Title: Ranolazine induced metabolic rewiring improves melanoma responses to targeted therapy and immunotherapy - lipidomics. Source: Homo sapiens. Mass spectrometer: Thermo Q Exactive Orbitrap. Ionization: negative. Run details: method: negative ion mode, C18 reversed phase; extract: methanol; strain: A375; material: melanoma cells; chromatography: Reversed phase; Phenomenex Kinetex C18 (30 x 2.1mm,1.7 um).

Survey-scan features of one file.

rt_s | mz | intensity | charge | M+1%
4 | 173.0924 | 6.3e3 | - | -
4 | 141.0544 | 1.2e4 | - | -
4 | 221.9577 | 8.5e3 | - | -
4 | 219.0882 | 6.6e3 | - | -
4 | 260.1406 | 6.0e3 | - | -
5 | 204.0775 | 7.7e3 | - | -
5 | 202.1081 | 6.7e3 | - | -
6 | 192.9809 | 7.6e3 | - | -
6 | 218.9988 | 7.1e3 | - | -
6 | 202.0291 | 7.1e3 | - | -
7 | 195.0659 | 7.9e3 | - | -
7 | 313.1663 | 6.8e3 | - | -
7 | 286.1665 | 8.0e3 | - | -
7 | 236.8696 | 6.8e3 | - | -
7 | 237.9165 | 5.5e3 | - | -
8 | 237.1496 | 6.8e3 | - | -
8 | 260.1407 | 5.5e3 | - | -
8 | 331.1769 | 7.6e3 | - | -
8 | 415.3067 | 6.5e3 | - | -
8 | 316.8905 | 6.7e3 | - | -
8 | 285.1712 | 6.5e3 | - | -
9 | 141.0547 | 1.3e4 | - | -
9 | 289.1299 | 7.6e3 | - | -
9 | 197.9060 | 7.5e3 | - | -
9 | 301.1296 | 7.5e3 | - | -
9 | 241.1558 | 6.9e3 | - | -
9 | 186.0774 | 6.3e3 | - | -
9 | 218.9581 | 6.3e3 | - | -
9 | 192.1024 | 5.7e3 | - | -
10 | 293.1762 | 6.3e3 | - | -
10 | 145.0509 | 1.1e4 | - | -
11 | 217.8536 | 4.6e4 | - | -
19 | 298.9238 | 1.7e5 | - | -
19 | 250.8349 | 1.7e5 | - | -
20 | 272.8825 | 1.5e5 | - | -
20 | 619.0205 | 1.5e5 | - | -
20 | 143.9904 | 1.2e5 | - | -
20 | 430.9695 | 1.1e5 | - | -
22 | 189.0386 | 1.8e5 | - | -
22 | 145.0971 | 5.8e4 | - | -
23 | 399.9798 | 7.1e4 | - | -
23 | 337.2364 | 5.9e4 | - | -
23 | 176.9351 | 5.8e4 | - | -
23 | 242.1761 | 3.8e4 | - | -
23 | 360.9712 | 3.6e4 | - | -
23 | 317.9768 | 8.1e4 | - | -
23 | 299.0063 | 5.3e4 | - | -
23 | 141.1905 | 3.8e4 | - | -
24 | 398.9821 | 7.4e4 | - | -
24 | 194.9460 | 4.8e4 | - | -
24 | 482.9814 | 3.4e4 | - | -
25 | 229.0117 | 4.0e4 | - | -
25 | 293.9326 | 2.0e4 | - | -
25 | 458.9375 | 1.7e4 | - | -
25 | 162.8925 | 5.7e4 | - | -
25 | 165.0401 | 2.9e4 | - | -
25 | 283.0288 | 2.2e4 | - | -
26 | 400.9772 | 1.9e4 | - | -
27 | 375.9354 | 2.3e4 | - | -
27 | 316.9791 | 5.4e4 | - | -
27 | 235.9782 | 3.0e4 | - | -
27 | 300.9389 | 1.2e4 | - | -
27 | 146.0713 | 1.1e4 | - | -
27 | 186.1211 | 1.2e4 | - | -
28 | 160.9345 | 4.2e4 | - | -
29 | 283.1665 | 1.1e4 | - | -
29 | 141.0225 | 7.2e4 | - | -
29 | 141.0251 | 3.7e4 | - | -
29 | 275.0176 | 2.1e4 | - | -
29 | 182.9497 | 2.6e4 | - | -
29 | 255.2219 | 1.5e4 | - | -
30 | 141.0100 | 6.4e4 | - | -
30 | 272.0892 | 1.4e4 | - | -
30 | 135.8937 | 8.1e4 | - | -
30 | 192.9580 | 4.7e4 | - | -
30 | 180.8588 | 3.8e4 | - | -
30 | 213.9259 | 3.6e4 | - | -
30 | 132.8992 | 3.6e4 | - | -
30 | 163.8394 | 3.3e4 | - | -
30 | 137.8908 | 3.2e4 | - | -
30 | 165.8364 | 2.9e4 | - | -
30 | 187.8841 | 2.8e4 | - | -
30 | 178.8583 | 2.7e4 | - | -
30 | 174.8601 | 2.6e4 | - | -
30 | 128.0342 | 2.4e4 | - | -
30 | 177.8593 | 2.3e4 | - | -
30 | 565.0481 | 2.3e4 | - | -
30 | 194.9551 | 1.8e4 | - | -
30 | 662.1024 | 1.5e4 | - | -
30 | 176.8583 | 1.4e4 | - | -
30 | 182.8608 | 1.3e4 | - | -
30 | 243.0622 | 1.3e4 | - | -
30 | 133.0131 | 1.1e4 | - | -
30 | 253.1441 | 1.0e4 | - | -
30 | 210.9309 | 6.5e4 | - | -
30 | 212.9271 | 3.5e4 | - | -
30 | 242.0799 | 2.6e4 | - | -
30 | 159.9383 | 2.0e4 | - | -
30 | 150.8886 | 1.8e4 | - | -
30 | 179.8595 | 1.7e4 | - | -
